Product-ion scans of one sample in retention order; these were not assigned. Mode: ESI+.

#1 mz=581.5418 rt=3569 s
173.1127 = 445 / 225.9914 = 1151 / 247.1413 = 529 / 257.2579 = 1225 / 313.2384 = 822 / 413.5024 = 373 / 525.3246 = 10000 / 526.1481 = 1678 / 563.6542 = 2754

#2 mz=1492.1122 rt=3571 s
605.6395 = 1565 / 720.6229 = 2656 / 734.6746 = 549 / 744.7800 = 216 / 746.5906 = 10000 / 747.5818 = 759 / 759.7145 = 219 / 760.7222 = 1538 / 772.6992 = 3030 / 773.8278 = 311 / 903.7820 = 278 / 929.8541 = 717 / 955.6163 = 213 / 1433.1921 = 551

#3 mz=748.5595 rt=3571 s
183.9902 = 9512 / 184.9804 = 2581 / 185.9913 = 479 / 605.5925 = 802 / 606.6246 = 1111 / 607.6123 = 10000

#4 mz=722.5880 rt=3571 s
124.9983 = 213 / 184.0708 = 10000 / 185.0745 = 2460 / 186.0751 = 1026

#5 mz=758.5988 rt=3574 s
184.0117 = 10000 / 494.3688 = 373 / 504.2960 = 626 / 635.7054 = 1063 / 740.5369 = 287

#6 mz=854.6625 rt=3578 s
488.3659 = 2945 / 490.5943 = 4251 / 492.4233 = 2005 / 516.3091 = 2697 / 535.0779 = 866 / 570.4449 = 4819 / 649.6922 = 1240 / 671.4760 = 985 / 713.5308 = 4321 / 714.5424 = 1082 / 727.9736 = 1451 / 750.5376 = 1758 / 765.4279 = 2071 / 794.6014 = 5518 / 795.6897 = 10000 / 797.0380 = 2284 / 836.6995 = 2923 / 839.7267 = 1321

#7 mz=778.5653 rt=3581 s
91.0532 = 475 / 93.0689 = 558 / 95.0844 = 603 / 105.0689 = 428 / 107.0845 = 372 / 109.0999 = 289 / 117.0685 = 205 / 119.0840 = 575 / 121.0997 = 385 / 131.0843 = 299 / 133.0995 = 456 / 145.0996 = 224 / 147.1142 = 212 / 184.0713 = 726 / 294.3117 = 1760 / 312.3222 = 209 / 387.2846 = 10000 / 392.2874 = 2104

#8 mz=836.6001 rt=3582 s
124.9982 = 265 / 146.9798 = 8628 / 184.0708 = 10000 / 293.2800 = 227 / 467.2468 = 424 / 631.5572 = 3687 / 653.5385 = 6914 / 777.5297 = 1792 / 836.6027 = 607

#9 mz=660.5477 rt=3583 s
149.0810 = 2191 / 203.1156 = 2798 / 237.1547 = 1290 / 251.0406 = 1536 / 303.0944 = 1606 / 304.2225 = 1839 / 319.2849 = 1767 / 321.3650 = 5302 / 322.2429 = 8135 / 323.3068 = 1822 / 377.3405 = 3722 / 378.3592 = 5104 / 616.5990 = 2487 / 630.7503 = 4944 / 633.8669 = 4784 / 641.2307 = 1554 / 642.9747 = 10000 / 649.2115 = 2037

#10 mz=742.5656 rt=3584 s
95.0845 = 484 / 109.0999 = 359 / 146.9799 = 2441 / 184.0710 = 10000 / 292.2955 = 374 / 306.3115 = 357 / 325.2698 = 426 / 339.2851 = 9917 / 353.3008 = 9771 / 365.3006 = 942 / 367.3160 = 798 / 390.2723 = 1636 / 404.2873 = 1659 / 537.5169 = 3274 / 559.4988 = 1095 / 601.5052 = 881 / 683.4895 = 7783 / 742.5624 = 1711

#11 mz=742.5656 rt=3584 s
184.0807 = 2273 / 459.0875 = 577 / 559.5470 = 637 / 683.5785 = 10000 / 684.6595 = 1096 / 686.3181 = 2179 / 721.2480 = 875 / 724.7219 = 978

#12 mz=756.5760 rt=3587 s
146.9798 = 2498 / 184.0707 = 5771 / 363.2844 = 1829 / 364.2878 = 2815 / 365.2904 = 1481 / 391.3155 = 776 / 392.3191 = 1614 / 393.3221 = 867 / 394.2932 = 237 / 551.5327 = 3364 / 573.5175 = 967 / 615.5590 = 488 / 697.5045 = 10000 / 756.5782 = 2773

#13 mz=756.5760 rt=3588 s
183.9503 = 1365 / 430.0028 = 617 / 489.4534 = 970 / 514.3308 = 550 / 551.7155 = 1117 / 552.7820 = 881 / 611.6912 = 1186 / 614.6390 = 978 / 615.7034 = 614 / 632.6169 = 829 / 633.6387 = 7651 / 637.7455 = 518 / 658.7115 = 609 / 659.6219 = 1562 / 697.6304 = 10000 / 737.6505 = 687 / 753.2345 = 541 / 756.5702 = 789

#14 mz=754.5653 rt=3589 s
93.0688 = 478 / 95.0844 = 1118 / 105.0686 = 233 / 107.0843 = 500 / 109.0999 = 708 / 119.0842 = 264 / 121.0997 = 598 / 123.1154 = 304 / 131.0839 = 226 / 133.0994 = 266 / 135.1151 = 398 / 266.2806 = 508 / 294.3120 = 845 / 363.2848 = 10000 / 364.2564 = 1020 / 365.3007 = 316 / 391.3158 = 6221 / 392.2875 = 1942

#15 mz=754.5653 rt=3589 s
363.2660 = 2925 / 364.2304 = 4839 / 365.3843 = 223 / 390.3718 = 204 / 391.3307 = 1875 / 392.2630 = 10000 / 393.3338 = 365 / 613.5554 = 2334 / 695.6510 = 209 / 696.7008 = 273 / 736.6986 = 1965 / 737.6549 = 573

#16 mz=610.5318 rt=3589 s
92.8839 = 355 / 130.9337 = 523 / 149.0426 = 1742 / 221.0806 = 3291 / 239.0920 = 1157 / 266.9944 = 533 / 271.2398 = 395 / 281.0464 = 1317 / 283.2589 = 2334 / 285.0062 = 3013 / 299.0587 = 1346 / 355.0653 = 10000 / 356.0643 = 1097 / 400.9794 = 1058 / 415.0310 = 1244 / 418.9932 = 541 / 455.7195 = 404 / 511.1892 = 366

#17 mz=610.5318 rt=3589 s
221.0745 = 880 / 255.2664 = 1277 / 268.0377 = 1093 / 281.1434 = 1030 / 282.0559 = 782 / 283.2116 = 4062 / 313.3310 = 1968 / 355.0839 = 10000 / 356.1143 = 9966 / 371.3706 = 803 / 372.2012 = 1068 / 553.3434 = 1116 / 575.5497 = 3567 / 577.1606 = 814 / 578.1361 = 1290 / 592.6177 = 806 / 593.4258 = 1461 / 601.6455 = 1041

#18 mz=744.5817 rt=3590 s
184.0114 = 10000 / 504.3787 = 1000 / 603.7017 = 1479 / 684.5909 = 1532 / 685.6509 = 1094

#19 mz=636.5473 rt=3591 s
169.1577 = 1173 / 171.2155 = 1185 / 184.0590 = 1175 / 213.9890 = 1894 / 217.1735 = 1894 / 283.2891 = 4678 / 309.2724 = 10000 / 311.2042 = 1701 / 347.2747 = 2115 / 368.2173 = 2840 / 438.4279 = 2355 / 465.8629 = 1758 / 470.3346 = 1036 / 575.5141 = 3852 / 590.3575 = 2271 / 618.5148 = 9216 / 619.3999 = 8786 / 632.2848 = 2101

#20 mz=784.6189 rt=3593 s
184.0866 = 1655 / 368.8679 = 256 / 459.0933 = 1109 / 500.2910 = 902 / 518.5234 = 842 / 725.6029 = 10000 / 742.0706 = 621 / 755.3546 = 304

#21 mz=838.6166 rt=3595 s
183.9850 = 4036 / 496.4634 = 240 / 513.2545 = 689 / 541.4511 = 254 / 549.2896 = 235 / 550.2930 = 263 / 569.3668 = 443 / 597.3879 = 255 / 630.7073 = 305 / 653.7322 = 795 / 654.7415 = 514 / 655.7634 = 1202 / 691.6840 = 264 / 715.2721 = 394 / 778.5735 = 776 / 779.6565 = 10000 / 780.6506 = 501 / 832.4880 = 225

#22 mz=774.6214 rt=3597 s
184.0232 = 10000 / 185.0225 = 2695 / 186.0887 = 817 / 591.6697 = 349 / 633.3243 = 390 / 650.6689 = 458 / 731.5785 = 1154

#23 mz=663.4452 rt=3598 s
439.1973 = 1351 / 495.2593 = 10000 / 551.3204 = 6802 / 607.3820 = 1794

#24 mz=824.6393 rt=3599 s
183.9603 = 10000 / 185.0629 = 2119 / 185.9738 = 646 / 639.5845 = 634 / 641.6141 = 348 / 681.6425 = 750 / 682.7490 = 1500 / 683.6062 = 8955 / 765.6338 = 1086

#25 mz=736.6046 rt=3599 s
184.1023 = 4634 / 185.0434 = 1400 / 186.1064 = 465 / 266.3134 = 692 / 543.3855 = 230 / 589.7494 = 3079 / 590.6146 = 6470 / 591.4509 = 298 / 611.6937 = 2930 / 612.6287 = 10000 / 613.4805 = 710 / 614.7223 = 352 / 616.6411 = 562 / 638.7995 = 564 / 661.4248 = 335 / 718.4152 = 602

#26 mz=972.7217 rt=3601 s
384.3810 = 676 / 616.4596 = 489 / 618.5432 = 392 / 628.7635 = 1769 / 629.6778 = 3628 / 630.6416 = 10000 / 631.7249 = 528 / 646.5754 = 2041 / 647.6705 = 5293 / 648.7374 = 7427 / 789.7556 = 668 / 809.9114 = 509 / 810.6311 = 4368 / 811.5513 = 389 / 913.7788 = 645 / 917.6426 = 402 / 954.7242 = 7422 / 955.7755 = 1047

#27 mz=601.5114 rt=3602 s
93.0688 = 1917 / 95.0844 = 8936 / 97.1000 = 2815 / 107.0842 = 1968 / 109.0999 = 5928 / 111.1155 = 1143 / 121.0996 = 4006 / 123.1153 = 3396 / 133.0995 = 1234 / 135.1151 = 3240 / 137.1307 = 1659 / 149.1304 = 2322 / 163.1460 = 1354 / 263.2336 = 2079 / 265.2494 = 1509 / 527.4744 = 1432 / 545.4854 = 2168 / 601.5107 = 10000

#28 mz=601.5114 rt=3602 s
149.1743 = 796 / 163.1443 = 981 / 245.3051 = 1306 / 263.2217 = 3933 / 265.3167 = 3996 / 319.3359 = 5505 / 320.2079 = 634 / 321.2900 = 1339 / 337.3103 = 621 / 339.3058 = 3271 / 405.4707 = 824 / 433.4192 = 687 / 491.5819 = 661 / 503.5450 = 790 / 509.5915 = 3140 / 527.6147 = 7489 / 545.5421 = 10000 / 583.7233 = 2820

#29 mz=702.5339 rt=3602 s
93.0688 = 289 / 95.0844 = 1020 / 97.1000 = 699 / 107.0843 = 319 / 109.0998 = 765 / 111.1152 = 343 / 121.0996 = 905 / 123.1152 = 318 / 135.1151 = 882 / 149.1303 = 458 / 184.0705 = 302 / 247.2385 = 322 / 265.2491 = 472 / 266.2804 = 2025 / 311.2538 = 423 / 313.2693 = 427 / 339.2847 = 10000 / 364.2563 = 1476

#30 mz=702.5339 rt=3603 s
294.9604 = 4730 / 450.7734 = 4214 / 605.3690 = 10000 / 645.9791 = 5524 / 690.2631 = 2747

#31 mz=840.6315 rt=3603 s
184.0833 = 10000 / 185.0817 = 337 / 315.3917 = 509 / 391.0282 = 509 / 464.3165 = 589 / 472.3895 = 246 / 528.2231 = 618 / 576.5347 = 241 / 604.4217 = 424 / 637.6667 = 437 / 660.6217 = 316 / 699.7087 = 424 / 717.6051 = 1737 / 781.7430 = 2463 / 784.6989 = 1875 / 805.2413 = 668 / 822.8052 = 1172 / 823.4946 = 226

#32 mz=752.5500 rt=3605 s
184.1168 = 529 / 186.2332 = 472 / 364.3839 = 947 / 464.3082 = 1001 / 605.6057 = 778 / 610.8104 = 1307 / 620.6841 = 448 / 627.6318 = 9099 / 628.6700 = 10000 / 629.6227 = 1863 / 654.5756 = 875 / 693.5431 = 946 / 706.4789 = 736 / 707.6222 = 381 / 708.5258 = 1476 / 723.2004 = 545 / 728.1918 = 510 / 734.5226 = 1163

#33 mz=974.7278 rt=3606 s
370.1395 = 585 / 392.1445 = 861 / 424.0593 = 598 / 516.5241 = 613 / 614.8080 = 1056 / 630.8824 = 1472 / 631.9385 = 2361 / 632.7474 = 1068 / 649.5745 = 1371 / 654.5304 = 756 / 810.8168 = 762 / 850.4963 = 1053 / 888.4517 = 693 / 914.8850 = 1074 / 916.6034 = 587 / 955.7396 = 1052 / 956.7543 = 10000 / 957.7592 = 611

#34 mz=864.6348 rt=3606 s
184.0088 = 10000 / 353.3069 = 451 / 508.5436 = 678 / 536.3108 = 418 / 539.3558 = 690 / 540.4957 = 435 / 581.2729 = 664 / 591.6180 = 719 / 605.5754 = 734 / 639.5366 = 667 / 648.4235 = 469 / 667.3572 = 397 / 740.9166 = 336 / 766.6608 = 1251 / 805.7196 = 5098 / 820.3231 = 837 / 835.6772 = 719 / 847.0415 = 1146

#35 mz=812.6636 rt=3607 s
184.0984 = 7290 / 184.9139 = 420 / 375.0977 = 632 / 426.0971 = 286 / 546.6771 = 267 / 605.6653 = 947 / 628.5446 = 486 / 629.7710 = 2189 / 650.7477 = 524 / 706.4331 = 222 / 714.4775 = 208 / 725.6525 = 237 / 752.4849 = 3430 / 753.6565 = 10000 / 754.4463 = 333

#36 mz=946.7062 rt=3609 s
464.4109 = 2048 / 492.4027 = 10000 / 493.4272 = 2782 / 494.8270 = 2843 / 544.4031 = 3327 / 604.9083 = 3149 / 605.8467 = 2939 / 639.8356 = 2000 / 645.5503 = 1788 / 714.6885 = 2472 / 738.8013 = 4856 / 764.9052 = 1976 / 804.7692 = 2271 / 822.9218 = 2790 / 885.0282 = 2031 / 886.5394 = 7858 / 928.6753 = 2394 / 929.8093 = 2971

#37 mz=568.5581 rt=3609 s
95.0845 = 385 / 109.0999 = 321 / 266.2808 = 2649 / 284.2911 = 7412 / 302.3014 = 998 / 532.5380 = 773 / 550.5486 = 10000

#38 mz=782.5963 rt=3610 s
146.9799 = 3333 / 184.0710 = 8354 / 418.3346 = 378 / 419.3376 = 287 / 577.5518 = 3003 / 599.4704 = 801 / 599.5455 = 1089 / 723.5220 = 10000 / 782.5945 = 2927

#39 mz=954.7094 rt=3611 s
252.2655 = 1709 / 264.2652 = 10000 / 282.2755 = 1477 / 614.6151 = 435

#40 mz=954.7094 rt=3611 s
264.2529 = 4568 / 600.6799 = 718 / 612.6660 = 10000 / 613.3080 = 364 / 614.6990 = 1838 / 630.6694 = 9780 / 792.7448 = 981

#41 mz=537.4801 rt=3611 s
95.0845 = 9399 / 97.1001 = 2529 / 109.1000 = 6240 / 111.1157 = 1364 / 123.1154 = 3362 / 137.1308 = 1613 / 149.0429 = 1133 / 151.1466 = 840 / 225.2181 = 1687 / 239.2340 = 1444 / 281.0482 = 884 / 281.2922 = 1047 / 282.0478 = 1078 / 282.2755 = 4016 / 299.0577 = 1002 / 299.3018 = 1118 / 300.0578 = 1024 / 537.4802 = 10000

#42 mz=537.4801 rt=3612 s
169.1836 = 5465 / 365.2997 = 8329 / 379.4339 = 10000 / 520.0957 = 8877 / 526.2468 = 3503 / 535.3386 = 2408

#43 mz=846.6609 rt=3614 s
184.1592 = 2532 / 478.2629 = 527 / 535.4184 = 332 / 565.2484 = 379 / 578.5677 = 292 / 591.4953 = 506 / 592.6152 = 1030 / 640.0888 = 350 / 641.7023 = 268 / 663.8762 = 755 / 705.7706 = 676 / 759.6547 = 394 / 786.5436 = 361 / 787.6860 = 10000 / 820.9128 = 687 / 828.8204 = 476

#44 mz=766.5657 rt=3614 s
91.0532 = 1815 / 93.0688 = 1744 / 95.0844 = 1801 / 105.0687 = 1573 / 107.0842 = 1176 / 109.0999 = 882 / 119.0841 = 2084 / 121.0997 = 1498 / 129.0530 = 1488 / 131.0838 = 1099 / 133.0995 = 1444 / 146.9799 = 1116 / 147.1148 = 755 / 184.0708 = 10000 / 203.1764 = 1201 / 308.3273 = 3792 / 361.2691 = 2185 / 406.3027 = 1754

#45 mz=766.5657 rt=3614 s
184.0885 = 1060 / 264.2939 = 2111 / 345.1631 = 455 / 361.3811 = 524 / 378.3610 = 620 / 406.4251 = 3284 / 450.3254 = 695 / 462.4435 = 688 / 586.7680 = 2145 / 604.8431 = 614 / 611.6226 = 477 / 612.8755 = 599 / 668.5234 = 1837 / 669.4612 = 618 / 707.6935 = 10000 / 708.5923 = 662 / 723.7018 = 1584 / 748.8195 = 1166

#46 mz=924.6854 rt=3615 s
310.1308 = 2909 / 312.0772 = 2035 / 461.5142 = 2690 / 492.4639 = 3883 / 552.3586 = 3337 / 605.0195 = 3727 / 615.7577 = 2631 / 679.7794 = 3571 / 766.6681 = 2833 / 830.7614 = 4323 / 863.5552 = 2063 / 864.3785 = 3542 / 865.8033 = 10000 / 878.9011 = 1803 / 899.3903 = 2595 / 906.7926 = 4391 / 907.4263 = 2196 / 908.6840 = 3948

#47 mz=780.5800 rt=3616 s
93.0686 = 1132 / 95.0843 = 1594 / 107.0841 = 933 / 109.0997 = 944 / 121.0994 = 1284 / 131.0837 = 781 / 133.0994 = 757 / 146.9797 = 2419 / 184.0705 = 2842 / 266.2808 = 1241 / 364.2567 = 2018 / 388.2879 = 632 / 389.2994 = 3816 / 390.2699 = 794 / 391.3153 = 5820 / 392.2859 = 843 / 417.3309 = 10000 / 721.5062 = 950

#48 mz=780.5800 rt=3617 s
251.2334 = 880 / 264.2922 = 2617 / 266.2545 = 1143 / 390.4290 = 1450 / 417.4937 = 1048 / 597.5750 = 2086 / 600.5157 = 10000 / 602.9684 = 699 / 618.7574 = 2576 / 639.7733 = 339 / 721.6344 = 6343 / 723.8444 = 239 / 762.6050 = 2354

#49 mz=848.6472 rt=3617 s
183.9713 = 10000 / 507.3706 = 224 / 553.4320 = 449 / 575.5134 = 307 / 594.6709 = 212 / 612.4740 = 274 / 707.6559 = 1923 / 789.6394 = 1882 / 790.7906 = 214 / 834.0775 = 479

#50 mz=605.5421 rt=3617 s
93.0688 = 2117 / 95.0844 = 10000 / 97.1001 = 4148 / 107.0843 = 1547 / 109.0999 = 6455 / 111.1155 = 2028 / 121.0997 = 4297 / 123.1153 = 2764 / 135.1151 = 3975 / 137.1308 = 1093 / 149.1304 = 1514 / 165.1618 = 564 / 247.2384 = 646 / 264.2650 = 3899 / 265.2672 = 2040 / 279.1105 = 699 / 282.2750 = 779 / 605.5436 = 1075

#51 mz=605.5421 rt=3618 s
137.0685 = 629 / 153.1449 = 369 / 163.0212 = 340 / 165.2169 = 540 / 247.1895 = 1927 / 249.2714 = 833 / 265.2447 = 10000 / 266.1878 = 2196 / 267.2177 = 4039 / 268.2973 = 553 / 321.2711 = 1629 / 341.3472 = 3258 / 342.2873 = 429 / 531.6208 = 2289 / 532.6354 = 511 / 549.7072 = 561 / 586.9348 = 595 / 587.6826 = 1986

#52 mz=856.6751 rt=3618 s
184.0332 = 10000 / 389.1830 = 4459 / 393.2123 = 2710 / 515.3669 = 2798 / 565.3467 = 1817 / 572.3568 = 1828 / 576.4692 = 1613 / 577.9509 = 1519 / 586.2972 = 4368 / 590.5615 = 3008 / 601.3638 = 1446 / 602.6614 = 2051 / 672.4442 = 1532 / 733.7095 = 2374 / 769.7288 = 3761 / 797.6654 = 4500 / 839.5990 = 2471 / 842.5400 = 1791

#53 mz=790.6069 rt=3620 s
184.0037 = 10000 / 185.0127 = 2932 / 186.0438 = 969 / 525.4037 = 367 / 605.5925 = 3159 / 649.6437 = 347 / 731.5518 = 760 / 747.6497 = 542

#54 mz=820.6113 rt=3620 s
184.0436 = 1498 / 492.4205 = 215 / 637.6021 = 387 / 658.8268 = 293 / 761.5254 = 10000

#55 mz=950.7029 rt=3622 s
343.2517 = 885 / 490.2811 = 1387 / 491.4705 = 1085 / 519.5153 = 1027 / 574.3970 = 1315 / 576.4557 = 1060 / 668.3320 = 1299 / 690.2579 = 1172 / 768.6810 = 3967 / 827.5853 = 10000 / 863.5919 = 1067 / 887.6560 = 1006 / 890.5854 = 3701 / 891.6149 = 2505 / 894.4938 = 989 / 918.6565 = 1705 / 932.7295 = 4707 / 933.6301 = 2360

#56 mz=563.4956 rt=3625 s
93.0688 = 1746 / 95.0844 = 10000 / 97.1001 = 3845 / 107.0843 = 1504 / 109.0999 = 5879 / 111.1155 = 1357 / 121.0996 = 4021 / 123.1153 = 2659 / 135.1151 = 3306 / 137.1307 = 1053 / 149.1305 = 1531 / 151.1463 = 676 / 163.1460 = 555 / 264.2649 = 1271 / 265.2670 = 562 / 278.2806 = 1670 / 279.2843 = 884 / 563.4944 = 963

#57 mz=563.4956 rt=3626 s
135.1020 = 4372 / 149.1917 = 10000 / 150.0202 = 6792 / 155.0975 = 4358 / 239.1252 = 5613 / 252.2921 = 7917 / 263.2027 = 5218 / 307.3824 = 3991 / 313.7018 = 4975 / 323.1804 = 3331 / 326.2393 = 4325 / 396.4515 = 3398 / 425.8084 = 4046 / 464.2314 = 3306 / 499.2727 = 5824 / 533.3859 = 4710 / 534.2965 = 9971 / 542.3267 = 4307

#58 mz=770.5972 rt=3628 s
165.9059 = 207 / 184.0006 = 10000 / 350.3004 = 325 / 486.3579 = 248 / 503.4556 = 238 / 504.3029 = 279 / 506.1667 = 301 / 508.5327 = 271 / 517.9663 = 224 / 564.7190 = 206 / 629.6484 = 626 / 710.6785 = 256 / 711.6566 = 6001 / 712.2897 = 603 / 726.9735 = 740 / 727.5911 = 536 / 735.4805 = 419

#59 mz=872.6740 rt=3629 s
184.1359 = 1201 / 461.5209 = 788 / 464.4699 = 3721 / 490.4497 = 2330 / 492.4786 = 3589 / 549.3352 = 641 / 562.5776 = 875 / 565.3932 = 659 / 581.6179 = 992 / 689.5148 = 1282 / 730.6494 = 920 / 731.6102 = 2878 / 812.6586 = 1715 / 813.5403 = 10000 / 814.1661 = 2291 / 815.0298 = 666 / 829.7355 = 1763 / 854.8513 = 1555

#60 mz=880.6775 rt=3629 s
274.9699 = 596 / 464.3782 = 1343 / 490.6711 = 991 / 492.5070 = 1997 / 580.7824 = 774 / 600.7434 = 637 / 605.4979 = 804 / 615.6417 = 845 / 628.3521 = 776 / 641.7388 = 800 / 697.6241 = 2703 / 739.5726 = 610 / 742.7625 = 629 / 793.6781 = 622 / 820.6239 = 2224 / 821.6300 = 10000 / 850.5361 = 784 / 862.7458 = 2097

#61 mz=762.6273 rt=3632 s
184.0447 = 10000 / 185.0932 = 2407 / 186.0079 = 929 / 239.1930 = 308 / 294.3666 = 4062 / 430.4259 = 204 / 448.5110 = 297 / 497.3360 = 358 / 616.6686 = 231 / 638.5652 = 2258 / 719.6190 = 262

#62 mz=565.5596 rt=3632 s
281.2919 = 2456 / 282.2755 = 9966 / 299.3022 = 3650 / 309.3227 = 2537 / 310.3064 = 10000 / 327.3327 = 3523 / 565.5549 = 231

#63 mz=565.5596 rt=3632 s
141.1351 = 339 / 281.2848 = 7812 / 282.1919 = 1853 / 299.2993 = 2445 / 309.3114 = 10000 / 310.2970 = 1449 / 327.3612 = 2181 / 506.3243 = 370 / 510.1270 = 237 / 547.5006 = 1118 / 548.7944 = 347

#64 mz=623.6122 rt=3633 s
269.2509 = 340 / 339.3778 = 787 / 353.3188 = 782 / 357.6688 = 253 / 367.4195 = 413 / 383.3621 = 467 / 486.4172 = 402 / 511.1706 = 547 / 526.1472 = 270 / 565.6491 = 10000 / 567.3810 = 1842 / 579.2292 = 327 / 580.5300 = 367 / 581.6286 = 258 / 587.6229 = 461 / 588.8143 = 309 / 605.6334 = 6670 / 606.4818 = 1041

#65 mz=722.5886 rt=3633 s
124.9984 = 311 / 184.0709 = 10000 / 185.0745 = 2451 / 186.0752 = 1094

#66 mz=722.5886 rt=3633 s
184.0314 = 10000 / 185.0063 = 3367 / 186.0017 = 1310 / 577.6487 = 851 / 599.5746 = 246 / 704.9028 = 336 / 705.6581 = 972

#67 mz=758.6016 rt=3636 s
184.0096 = 10000 / 445.4491 = 262 / 490.8692 = 388 / 491.4900 = 502 / 494.5417 = 235 / 504.5464 = 1094 / 617.8888 = 334 / 634.7382 = 270 / 635.6505 = 860 / 660.7092 = 347 / 661.6665 = 748 / 699.7048 = 914 / 741.3563 = 233 / 743.1780 = 310

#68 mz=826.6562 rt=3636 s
184.0216 = 10000 / 185.0068 = 2308 / 186.1013 = 1011 / 641.7482 = 1379 / 643.6323 = 417 / 685.7262 = 552 / 766.9917 = 526 / 767.6115 = 4399 / 783.6549 = 685 / 808.7288 = 279

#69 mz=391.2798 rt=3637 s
121.1167 = 3285 / 145.1858 = 6238 / 147.1271 = 2790 / 149.1385 = 7800 / 177.1643 = 4773 / 187.1335 = 2341 / 193.1733 = 1594 / 205.1851 = 2088 / 210.1747 = 3191 / 217.1665 = 1476 / 292.0739 = 4621 / 299.3023 = 4098 / 317.3759 = 10000 / 345.7707 = 3553 / 350.1018 = 2132 / 355.1905 = 4747 / 372.1715 = 3863 / 373.4118 = 5879

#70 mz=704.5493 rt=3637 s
95.0845 = 469 / 109.1000 = 381 / 123.1154 = 209 / 184.0710 = 2603 / 185.0745 = 260 / 239.2337 = 279 / 257.2443 = 668 / 294.3121 = 1119 / 313.2699 = 10000 / 341.3011 = 688 / 392.2877 = 1592

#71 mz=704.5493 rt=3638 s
377.4470 = 1476 / 454.3704 = 5429 / 606.5909 = 10000 / 621.3589 = 1149 / 623.5486 = 5234

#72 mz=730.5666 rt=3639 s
95.0845 = 521 / 97.1001 = 409 / 109.0999 = 430 / 111.1156 = 253 / 121.0997 = 328 / 123.1155 = 220 / 135.1152 = 403 / 149.1306 = 264 / 184.0711 = 928 / 266.2809 = 827 / 275.2699 = 203 / 293.2801 = 391 / 294.3121 = 362 / 313.2699 = 383 / 339.2852 = 4153 / 364.2572 = 1606 / 367.3162 = 10000 / 392.2878 = 658

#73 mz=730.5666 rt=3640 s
184.2351 = 2203 / 364.4041 = 3214 / 434.4950 = 1220 / 447.2018 = 1243 / 525.0457 = 2766 / 589.7504 = 4544 / 607.5580 = 10000 / 631.5780 = 1586 / 669.5713 = 1795 / 670.7180 = 2768 / 671.6594 = 3001 / 672.7411 = 1495 / 673.6058 = 3259 / 699.8818 = 3323 / 711.8416 = 3865 / 712.6779 = 1378 / 726.3240 = 1272 / 728.2539 = 1950

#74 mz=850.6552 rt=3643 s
183.9908 = 10000 / 185.0131 = 1533 / 667.6400 = 981 / 791.6619 = 2371 / 792.4375 = 457 / 840.9818 = 1085

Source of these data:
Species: Homo sapiens
Instrument: LTQ Orbitrap Velos
Study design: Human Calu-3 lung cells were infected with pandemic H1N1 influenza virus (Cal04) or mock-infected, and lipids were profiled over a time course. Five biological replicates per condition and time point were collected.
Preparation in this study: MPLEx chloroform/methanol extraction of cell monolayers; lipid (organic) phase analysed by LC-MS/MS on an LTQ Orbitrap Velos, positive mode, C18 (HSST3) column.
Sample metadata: method: lipidomics LC-MS/MS, positive mode, C18 column, LTQ Orbitrap Velos; extract: MPLEx chloroform/methanol, organic phase (lipids); material: cultured lung cells, lipid extract; treatment: pandemic H1N1 influenza virus (Cal04); time: 7 h; strain: Calu-3
Data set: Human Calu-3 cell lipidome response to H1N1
